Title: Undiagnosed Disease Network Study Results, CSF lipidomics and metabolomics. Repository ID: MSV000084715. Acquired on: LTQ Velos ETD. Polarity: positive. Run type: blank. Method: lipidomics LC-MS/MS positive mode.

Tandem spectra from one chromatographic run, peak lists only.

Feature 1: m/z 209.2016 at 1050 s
57.967   18; 111.116   19; 123.166   52; 124.138   99; 133.138   32; 135.163   56; 139.177   262; 145.191   29; 149.038   406; 149.990   55; 167.119   437; 168.005   24; 173.186   29; 177.203   58; 181.105   64; 182.210   622; 191.137   999; 192.090   207

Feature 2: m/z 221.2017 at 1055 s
95.122   8; 111.113   7; 123.142   8; 125.136   12; 135.067   5; 136.023   5; 151.170   6; 161.145   45; 162.072   7; 164.141   7; 165.121   31; 177.142   13; 178.905   30; 185.160   8; 193.189   19; 203.091   132; 204.171   27; 221.204   999

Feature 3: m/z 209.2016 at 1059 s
103.121   23; 135.155   57; 139.153   346; 149.101   499; 152.123   291; 153.116   74; 161.211   18; 163.204   76; 167.176   318; 168.032   29; 173.155   42; 177.142   47; 191.098   999; 192.228   202

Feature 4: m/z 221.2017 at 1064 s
99.100   46; 104.120   46; 121.138   42; 133.103   103; 135.157   72; 137.178   83; 149.026   45; 161.158   194; 162.061   80; 165.213   97; 175.193   336; 177.182   124; 179.178   90; 193.161   207; 203.148   999; 204.031   172

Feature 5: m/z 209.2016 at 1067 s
121.101   29; 124.136   160; 135.118   70; 139.144   323; 149.065   470; 151.131   128; 152.138   429; 153.140   114; 163.073   82; 166.188   114; 167.058   597; 173.207   30; 179.220   28; 181.139   86; 182.214   710; 191.102   999; 192.210   294; 206.231   40

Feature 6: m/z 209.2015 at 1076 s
100.128   194; 113.026   37; 133.166   33; 135.119   61; 148.186   27; 149.119   460; 151.190   112; 152.155   462; 163.082   97; 167.206   445; 181.202   89; 191.193   999

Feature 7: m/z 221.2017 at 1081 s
113.060   67; 123.076   82; 125.143   75; 133.170   53; 135.119   62; 151.152   185; 162.022   86; 165.115   66; 175.138   347; 177.176   54; 179.197   195; 203.166   999; 204.138   223

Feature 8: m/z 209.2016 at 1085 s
113.127   45; 121.098   45; 123.147   75; 124.133   129; 135.056   56; 139.122   383; 149.029   418; 151.185   91; 152.160   377; 153.183   118; 163.186   49; 167.104   343; 177.208   48; 181.194   88; 191.109   999; 192.212   209

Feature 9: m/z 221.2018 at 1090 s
133.156   39; 147.175   41; 149.162   62; 161.204   191; 162.070   56; 163.081   235; 165.054   84; 179.200   254; 189.245   40; 193.163   158; 203.233   999; 204.200   118

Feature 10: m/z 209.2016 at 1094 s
111.143   42; 112.941   51; 124.070   85; 125.135   73; 138.185   49; 139.138   279; 149.011   572; 152.116   423; 153.181   152; 163.120   124; 166.200   90; 167.087   417; 173.217   43; 177.172   31; 182.236   670; 191.137   999

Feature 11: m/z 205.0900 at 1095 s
54.927   13; 109.119   108; 119.162   22; 123.082   104; 144.178   22; 145.183   162; 147.056   214; 148.035   49; 148.998   999; 159.113   134; 161.145   151; 163.138   201; 164.112   115; 171.178   77; 178.937   29; 181.972   15; 187.167   458; 187.973   135

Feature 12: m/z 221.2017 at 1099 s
111.062   10; 122.138   8; 123.155   5; 125.099   12; 133.152   8; 150.141   5; 159.187   7; 161.140   18; 162.140   10; 163.053   41; 165.191   12; 175.176   43; 179.224   29; 185.082   12; 193.150   16; 203.146   141; 204.131   15; 221.204   999

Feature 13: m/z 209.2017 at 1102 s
113.130   26; 123.135   12; 125.143   12; 133.110   16; 135.111   23; 139.077   150; 149.116   255; 151.166   54; 152.133   202; 153.166   60; 163.162   38; 165.157   19; 167.092   190; 168.132   33; 177.165   12; 180.890   27; 191.097   502; 209.205   999

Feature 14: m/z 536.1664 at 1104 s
147.066   136; 149.045   464; 167.056   57; 207.033   12; 221.085   136; 223.064   103; 225.044   32; 239.096   38; 281.052   999; 297.083   17; 299.062   657; 326.967   110; 341.019   164; 344.977   162; 355.071   28; 359.030   107; 415.038   508; 503.109   29

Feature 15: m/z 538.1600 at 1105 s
147.066   197; 149.045   833; 151.042   220; 221.085   167; 223.068   128; 281.052   944; 282.052   440; 283.049   999; 299.062   602; 300.063   281; 301.060   677; 328.964   161; 343.016   193; 346.975   219; 361.027   165; 415.037   123; 416.038   178; 417.035   901

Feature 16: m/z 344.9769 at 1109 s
96.963   74; 123.000   160; 197.039   86; 213.176   144; 225.195   81; 239.194   100; 263.063   80; 271.095   318; 281.173   96; 284.991   328; 286.807   90; 301.191   138; 301.971   75; 303.703   237; 309.102   79; 317.336   141; 327.242   999; 328.257   758

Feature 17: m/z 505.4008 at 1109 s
147.066   329; 149.045   999; 150.044   122; 151.042   278; 221.085   169; 281.052   496; 282.052   218; 283.049   539; 299.062   256; 300.064   132; 301.060   364; 328.964   245; 343.016   229; 344.978   139; 345.977   122; 346.975   296; 361.027   139; 417.036   602

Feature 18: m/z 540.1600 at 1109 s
147.066   144; 149.045   535; 151.042   423; 281.052   305; 282.052   243; 283.049   999; 284.049   305; 285.046   375; 299.062   222; 300.063   174; 301.060   670; 302.060   217; 303.057   293; 345.014   136; 348.973   137; 417.036   242; 418.036   207; 419.034   717

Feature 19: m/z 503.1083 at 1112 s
147.066   273; 149.045   999; 167.056   126; 221.085   268; 225.043   16; 239.096   84; 281.052   957; 283.030   11; 299.062   622; 324.987   13; 326.967   285; 341.019   252; 344.977   404; 359.030   174; 399.006   24; 415.038   511

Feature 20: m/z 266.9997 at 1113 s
123.081   372; 133.078   91; 166.192   92; 167.166   114; 169.100   549; 171.116   119; 176.222   90; 179.090   127; 181.156   89; 193.169   147; 203.226   164; 208.989   369; 221.171   89; 231.153   106; 235.132   101; 239.224   156; 249.149   999; 250.165   130

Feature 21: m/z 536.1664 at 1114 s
147.066   140; 149.045   480; 167.056   57; 207.032   14; 221.085   143; 223.064   106; 225.044   31; 239.096   42; 281.052   999; 297.083   17; 299.062   660; 326.967   120; 341.019   160; 344.977   166; 355.071   26; 359.030   104; 415.038   516; 503.109   32

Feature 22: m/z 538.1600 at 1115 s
147.066   160; 149.045   637; 151.042   173; 221.084   130; 281.052   789; 282.053   354; 283.049   927; 299.062   522; 300.063   241; 301.060   604; 328.964   104; 343.016   187; 346.975   115; 361.026   127; 415.036   113; 416.038   174; 417.035   999; 505.108   136

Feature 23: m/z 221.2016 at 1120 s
107.142   39; 111.117   62; 123.140   86; 125.062   37; 133.031   80; 136.104   60; 137.139   36; 147.192   68; 151.141   65; 161.134   185; 162.106   73; 163.184   159; 164.209   41; 165.159   130; 179.119   161; 203.112   999; 204.108   200

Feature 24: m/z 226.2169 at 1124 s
83.095   13; 100.124   700; 113.084   14; 123.149   146; 124.117   15; 127.116   53; 149.193   19; 150.151   196; 152.119   23; 155.156   29; 166.099   639; 167.126   999; 170.076   27; 180.234   70; 184.180   57; 194.251   33; 208.268   420; 209.177   109

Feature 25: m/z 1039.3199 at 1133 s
427.329   426; 693.746   295; 764.697   314; 824.231   429; 862.731   316; 864.555   356; 889.291   576; 924.675   433; 953.665   700; 975.963   335; 978.597   843; 979.657   983; 981.217   589; 995.443   562; 1009.801   643; 1021.023   999; 1021.992   769; 1023.039   381

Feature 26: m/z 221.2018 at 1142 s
121.120   44; 133.048   81; 137.161   49; 149.121   36; 150.112   46; 161.158   164; 162.106   115; 165.203   56; 175.192   296; 179.157   144; 193.232   212; 203.141   999; 204.128   180

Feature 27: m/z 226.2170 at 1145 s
86.122   636; 100.124   838; 124.155   28; 126.167   50; 127.158   30; 128.163   19; 150.126   198; 154.020   17; 155.006   91; 165.121   30; 166.114   735; 167.170   999; 168.218   144; 180.205   83; 182.218   19; 184.238   71; 208.192   289; 209.200   210

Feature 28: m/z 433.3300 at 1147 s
98.984   667; 123.081   48; 126.024   59; 127.132   53; 148.928   50; 149.024   999; 191.058   55; 197.135   53; 208.954   189; 210.950   183; 210.965   56; 235.971   50; 255.948   60; 345.013   54

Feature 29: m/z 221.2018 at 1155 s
109.112   67; 113.079   49; 125.095   98; 137.123   55; 143.117   33; 149.073   40; 151.177   65; 162.035   33; 175.187   192; 179.193   167; 185.177   38; 193.216   100; 203.201   999; 204.177   138

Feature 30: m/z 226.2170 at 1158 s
86.109   237; 100.132   271; 114.085   14; 122.095   15; 127.127   11; 136.177   17; 138.109   11; 141.087   167; 150.097   113; 152.173   9; 154.187   12; 166.106   258; 167.173   322; 180.226   16; 185.140   11; 208.167   121; 209.193   52; 226.214   999

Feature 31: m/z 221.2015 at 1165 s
107.138   40; 109.132   76; 113.144   68; 119.098   60; 125.164   92; 136.017   65; 161.200   300; 161.993   65; 163.205   161; 175.133   307; 179.165   330; 193.160   152; 203.217   999; 204.205   92

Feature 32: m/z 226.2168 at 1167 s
72.032   36; 101.005   6; 122.156   9; 126.119   19; 140.137   11; 141.143   160; 150.175   73; 155.195   23; 164.868   16; 166.115   300; 180.211   43; 194.201   10; 197.053   5; 198.225   15; 208.140   142; 209.144   60; 226.214   999

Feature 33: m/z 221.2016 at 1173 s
83.107   51; 111.019   54; 137.158   65; 149.111   40; 161.101   55; 163.131   159; 164.163   94; 165.195   135; 173.225   39; 175.130   267; 177.198   92; 179.151   305; 185.156   42; 193.109   205; 203.114   999; 204.123   195

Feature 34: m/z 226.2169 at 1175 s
84.115   20; 86.115   747; 114.032   23; 123.149   178; 127.129   26; 141.136   482; 142.088   21; 143.158   23; 150.198   271; 154.091   72; 165.137   23; 166.163   758; 167.198   999; 180.199   65; 184.106   82; 184.969   21; 208.142   464; 209.230   179

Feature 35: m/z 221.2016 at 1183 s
147.145   7; 151.151   6; 161.118   34; 163.119   33; 165.025   15; 175.102   27; 179.131   14; 185.208   7; 193.134   29; 203.148   156; 204.124   17; 221.199   999

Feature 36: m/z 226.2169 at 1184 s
86.110   852; 100.111   995; 122.065   35; 123.094   236; 126.156   28; 136.075   31; 141.182   673; 150.130   310; 165.063   40; 166.091   845; 167.116   999; 168.178   140; 169.129   127; 180.093   83; 184.139   108; 190.209   37; 208.122   534; 209.134   215

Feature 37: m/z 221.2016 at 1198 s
109.036   37; 113.098   75; 122.105   39; 125.095   34; 133.123   75; 137.050   67; 147.170   95; 151.123   44; 161.189   181; 161.942   60; 163.173   192; 165.161   68; 175.129   207; 179.226   82; 180.171   42; 193.139   114; 203.089   999; 204.164   207

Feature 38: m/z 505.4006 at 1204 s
271.243   98; 375.266   94; 420.213   135; 421.054   153; 429.371   102; 431.369   90; 443.383   102; 445.143   362; 446.099   194; 447.231   313; 448.072   153; 461.038   125; 469.269   275; 470.366   123; 487.345   897; 488.300   404; 496.831   999; 497.476   284

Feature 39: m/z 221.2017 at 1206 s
111.150   51; 125.071   77; 159.193   43; 161.145   312; 162.054   190; 163.133   157; 175.227   247; 179.208   167; 185.131   47; 189.067   48; 193.223   110; 203.138   999

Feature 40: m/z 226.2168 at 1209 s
72.066   71; 86.122   948; 123.163   166; 124.116   23; 127.143   36; 128.137   37; 141.126   604; 143.139   48; 150.182   237; 154.198   54; 155.178   47; 166.107   753; 167.207   999; 169.135   124; 180.163   125; 184.016   89; 208.099   411; 209.139   248

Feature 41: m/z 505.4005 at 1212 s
280.998   191; 283.087   219; 299.124   130; 333.154   151; 337.251   169; 417.129   141; 420.083   111; 420.901   200; 431.294   236; 443.282   107; 445.094   487; 446.145   129; 447.115   395; 461.461   103; 487.170   999; 488.320   757; 496.872   826; 497.598   202

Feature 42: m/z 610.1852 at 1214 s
147.066   42; 149.045   152; 167.056   18; 221.085   313; 225.044   21; 239.096   89; 267.000   104; 281.052   201; 285.011   215; 299.062   129; 326.967   28; 339.040   12; 344.977   35; 355.071   999; 400.986   160; 415.038   104; 418.997   45; 489.057   24

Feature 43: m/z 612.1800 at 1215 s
149.045   199; 221.085   335; 222.085   90; 223.081   141; 239.096   98; 266.999   102; 268.997   82; 281.052   173; 283.050   118; 285.010   187; 287.008   143; 299.062   109; 301.060   99; 355.071   601; 356.071   373; 357.069   999; 402.983   195; 417.035   120

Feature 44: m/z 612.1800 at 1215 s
221.126   44; 222.167   13; 223.038   22; 266.995   16; 268.975   13; 281.054   41; 282.041   19; 283.011   37; 355.064   556; 356.067   365; 357.038   999; 371.065   35; 372.129   21; 373.084   63; 417.017   17; 491.132   11; 579.051   91; 595.103   61

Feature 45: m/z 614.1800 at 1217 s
149.045   169; 151.042   100; 221.085   227; 222.085   123; 223.081   248; 268.997   112; 283.049   183; 285.011   94; 287.008   200; 301.059   120; 355.070   196; 356.071   271; 357.068   999; 358.069   425; 359.066   581; 402.983   108; 404.981   121; 419.034   91

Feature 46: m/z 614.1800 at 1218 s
221.069   38; 223.137   42; 269.025   19; 282.217   21; 283.083   70; 284.056   27; 284.984   17; 355.133   230; 356.151   330; 357.131   999; 358.096   553; 359.085   739; 373.139   48; 374.067   26; 375.103   56; 581.159   130; 596.580   36; 597.389   145

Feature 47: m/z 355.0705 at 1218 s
169.142   31; 209.233   35; 223.093   51; 225.133   39; 267.034   999; 268.035   58; 269.036   75; 281.231   41; 285.063   297; 295.127   187; 296.166   53; 297.118   76; 309.210   35; 313.330   29; 319.219   57; 336.382   63; 337.192   240; 339.164   60

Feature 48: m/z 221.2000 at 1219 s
111.096   11; 125.049   5; 133.107   5; 136.121   7; 161.117   25; 163.136   10; 165.045   20; 173.217   7; 175.155   35; 175.897   8; 177.164   20; 179.166   24; 185.173   12; 193.173   16; 203.119   145; 204.164   22; 221.202   999

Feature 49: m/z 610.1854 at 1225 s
147.066   45; 149.045   145; 167.056   14; 221.085   314; 225.043   20; 239.096   86; 267.000   97; 281.052   197; 285.010   210; 299.062   136; 326.966   26; 341.016   11; 344.977   35; 355.071   999; 400.985   151; 415.038   92; 418.996   43; 489.056   23

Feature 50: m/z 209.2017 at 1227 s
83.119   26; 100.135   83; 113.133   39; 123.053   32; 124.120   77; 135.163   23; 139.117   174; 149.049   226; 151.194   29; 152.199   148; 153.191   58; 163.151   55; 166.974   238; 168.054   41; 182.185   271; 191.081   444; 192.194   128; 209.200   999

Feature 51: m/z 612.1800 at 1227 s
149.045   116; 221.085   257; 222.086   55; 223.082   118; 239.095   71; 281.052   132; 282.053   60; 283.050   73; 285.011   73; 287.008   60; 299.062   84; 301.061   57; 355.071   563; 356.071   321; 357.068   999; 402.983   146; 417.036   121; 491.055   63

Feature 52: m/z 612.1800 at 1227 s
221.060   50; 223.075   37; 266.803   21; 269.096   22; 281.161   25; 283.150   75; 355.067   492; 356.060   387; 357.064   999; 371.161   44; 372.092   22; 373.163   38; 417.033   36; 527.040   35; 552.146   30; 579.111   75; 594.133   71; 595.322   183

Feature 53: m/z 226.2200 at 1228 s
100.120   958; 122.095   47; 136.133   23; 140.065   58; 141.095   681; 152.186   44; 164.165   25; 165.214   70; 166.109   984; 167.172   999; 169.173   147; 180.201   86; 182.792   32; 184.192   162; 193.244   38; 194.177   25; 208.186   380; 209.221   258

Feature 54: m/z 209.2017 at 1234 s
109.121   38; 110.151   47; 135.130   62; 138.178   45; 139.084   285; 149.017   539; 151.196   58; 152.188   520; 163.186   88; 165.152   26; 166.167   94; 167.080   456; 168.056   34; 177.126   43; 181.171   94; 182.217   627; 191.155   999; 192.193   336

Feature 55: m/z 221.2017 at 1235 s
121.126   56; 147.090   45; 161.146   175; 163.199   148; 165.137   103; 175.163   244; 179.194   148; 193.226   153; 203.140   999; 204.154   321

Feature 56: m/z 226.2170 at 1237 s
69.032   43; 126.154   28; 128.110   44; 141.160   571; 149.107   20; 150.120   314; 152.068   33; 155.160   51; 166.138   999; 167.198   928; 183.216   29; 185.236   33; 193.233   41; 208.162   454

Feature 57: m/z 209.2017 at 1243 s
111.103   42; 113.017   72; 121.122   49; 123.117   53; 124.092   272; 135.132   71; 138.168   40; 149.027   518; 151.055   108; 152.138   580; 153.193   173; 166.208   97; 167.038   394; 168.022   54; 173.226   43; 182.122   999; 191.068   886; 192.207   319

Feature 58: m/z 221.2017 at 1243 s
109.135   47; 113.094   52; 123.065   41; 133.135   54; 149.151   87; 161.021   217; 162.032   122; 163.050   255; 164.168   71; 175.177   292; 177.143   59; 179.219   158; 185.178   61; 193.204   130; 203.130   999; 204.172   168

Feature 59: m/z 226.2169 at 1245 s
123.085   221; 124.167   40; 135.905   33; 137.150   40; 138.160   30; 141.129   591; 150.131   322; 154.194   58; 155.089   37; 165.113   44; 166.119   999; 167.177   999; 168.181   240; 169.130   102; 180.130   85; 184.130   106; 208.192   510; 209.235   135

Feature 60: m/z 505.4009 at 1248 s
219.140   86; 252.197   76; 355.028   110; 363.173   100; 377.179   96; 417.227   91; 420.345   80; 421.223   117; 431.076   87; 445.205   300; 447.085   201; 461.230   108; 469.054   83; 469.974   194; 487.245   747; 488.184   391; 496.832   999; 497.434   363

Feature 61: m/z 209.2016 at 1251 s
109.044   17; 121.149   21; 124.082   88; 135.124   15; 138.171   31; 139.120   168; 149.041   187; 151.122   74; 152.192   199; 153.164   59; 163.195   36; 167.143   151; 168.034   26; 181.230   28; 182.206   304; 191.060   419; 206.253   17; 209.198   999

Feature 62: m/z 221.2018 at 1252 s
109.007   35; 111.136   101; 113.118   48; 123.110   50; 133.134   36; 136.144   50; 161.122   222; 162.099   66; 163.188   183; 175.163   233; 177.131   55; 179.182   154; 193.178   136; 203.232   999; 204.163   280; 205.079   46

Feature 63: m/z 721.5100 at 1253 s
131.070   70; 133.086   624; 165.092   120; 177.113   145; 191.107   64; 236.147   63; 247.206   268; 291.233   422; 335.257   78; 495.264   138; 500.304   62; 551.329   653; 552.324   124; 607.392   999; 608.390   114; 663.456   450; 678.737   60; 688.638   70

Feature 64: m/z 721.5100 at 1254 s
283.317   81; 309.362   70; 387.091   90; 572.310   81; 579.345   65; 591.318   102; 620.358   127; 633.511   84; 636.104   143; 636.885   99; 661.586   217; 663.384   999; 664.539   83; 676.530   99; 685.373   100; 703.408   519; 704.387   254; 705.554   634

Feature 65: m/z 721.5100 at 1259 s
227.186   196; 239.206   379; 251.089   290; 431.110   193; 433.343   234; 461.341   199; 491.272   363; 511.431   198; 631.746   286; 643.623   199; 661.568   613; 663.384   945; 665.493   351; 677.292   238; 685.365   243; 702.474   423; 703.702   999; 704.740   337

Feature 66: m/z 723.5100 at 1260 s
291.206   42; 321.225   42; 335.256   74; 593.448   129; 608.602   48; 617.498   45; 638.162   115; 639.008   49; 649.569   45; 661.632   63; 662.811   67; 663.507   473; 664.539   870; 665.544   118; 679.506   43; 687.722   50; 705.497   999; 706.555   785

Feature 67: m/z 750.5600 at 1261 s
600.224   171; 600.994   203; 619.271   167; 620.390   238; 663.446   639; 664.832   244; 665.658   787; 690.546   398; 691.634   297; 692.638   312; 705.792   177; 707.380   406; 714.395   298; 715.615   380; 730.525   171; 731.609   328; 732.522   999; 733.525   595

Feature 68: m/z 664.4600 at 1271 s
395.266   29; 439.204   22; 440.209   40; 495.267   260; 496.270   632; 551.330   227; 552.333   999; 607.392   56; 608.395   524; 629.537   32; 647.547   72; 664.459   89

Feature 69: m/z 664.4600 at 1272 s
551.364   30; 552.382   110; 607.615   179; 608.451   999; 609.129   24; 629.568   36; 646.628   33; 647.560   43

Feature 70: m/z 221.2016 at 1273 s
109.148   69; 111.043   86; 113.126   53; 133.075   50; 150.988   90; 161.019   268; 162.148   103; 165.117   138; 175.225   272; 179.145   301; 185.171   47; 189.125   55; 203.098   999

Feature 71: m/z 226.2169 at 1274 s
86.123   311; 100.105   338; 122.156   9; 123.162   79; 126.158   14; 127.147   23; 136.163   9; 141.113   162; 142.170   7; 165.211   29; 166.122   262; 167.172   291; 169.210   42; 180.144   16; 184.234   39; 208.132   139; 209.156   44; 226.221   999

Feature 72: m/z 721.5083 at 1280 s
373.344   26; 385.281   27; 491.587   32; 493.294   26; 531.185   41; 535.228   40; 589.477   29; 636.548   54; 647.496   34; 660.829   35; 661.502   88; 662.597   37; 663.407   92; 685.602   31; 702.910   72; 703.626   187; 704.516   33; 721.501   999

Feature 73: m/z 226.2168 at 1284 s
124.144   29; 126.124   49; 127.058   37; 136.135   56; 141.187   805; 143.163   30; 150.199   297; 155.179   88; 164.070   26; 165.184   70; 166.177   999; 167.160   962; 169.182   121; 179.994   86; 184.158   149; 185.086   26; 208.145   387; 209.249   199

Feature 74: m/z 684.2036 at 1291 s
147.066   77; 149.045   264; 207.033   88; 221.085   447; 223.064   67; 225.044   254; 239.096   127; 267.000   89; 281.052   178; 285.011   174; 299.062   120; 341.019   999; 355.071   645; 359.030   710; 400.986   151; 418.996   42; 429.090   394; 475.005   66
